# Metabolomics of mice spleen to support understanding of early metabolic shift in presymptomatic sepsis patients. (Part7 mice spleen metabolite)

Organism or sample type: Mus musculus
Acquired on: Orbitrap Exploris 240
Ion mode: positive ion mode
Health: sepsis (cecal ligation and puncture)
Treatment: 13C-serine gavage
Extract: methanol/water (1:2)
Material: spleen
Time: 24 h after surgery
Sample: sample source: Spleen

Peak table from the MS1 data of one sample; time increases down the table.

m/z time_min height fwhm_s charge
359.204 5.19 6.7e5 3 -
345.213 5.19 4.8e5 3 -
567.101 5.19 4.1e5 3 -
275.075 5.21 3.3e6 4 1
302.195 5.21 7.4e5 3 -
603.382 5.21 5.9e5 3 -
159.028 5.21 4.6e5 4 -
430.488 5.21 3.7e5 3 -
430.739 5.21 3.4e5 3 -
678.422 5.21 3.1e5 3 -
452.952 5.21 3.0e5 3 -
527.980 5.22 1.1e6 3 3
262.645 5.22 6.9e5 3 -
524.282 5.22 5.8e5 3 -
453.754 5.22 5.1e5 2 -
344.205 5.22 4.5e5 3 -
331.234 5.23 2.6e6 3 1
310.140 5.23 2.3e6 3 -
441.209 5.23 1.7e6 3 -
208.133 5.23 9.1e5 5 1
555.252 5.23 8.7e5 3 -
290.135 5.23 4.4e5 3 -
329.182 5.23 3.3e5 4 -
211.105 5.24 2.0e6 3 -
345.250 5.24 8.5e5 3 -
389.251 5.24 7.6e5 3 1
478.251 5.24 6.3e5 2 -
357.250 5.24 5.6e5 4 -
190.121 5.24 4.9e5 2 -
289.048 5.24 4.7e5 3 -
431.214 5.24 4.6e5 3 2
272.124 5.24 3.8e5 3 -
513.964 5.24 3.5e5 3 3
177.102 5.25 1.9e6 3 -
456.220 5.25 1.2e6 2 -
354.214 5.25 1.0e6 3 -
375.260 5.25 9.7e5 3 -
365.219 5.25 9.6e5 3 -
629.325 5.25 8.3e5 3 -
372.671 5.25 6.9e5 3 -
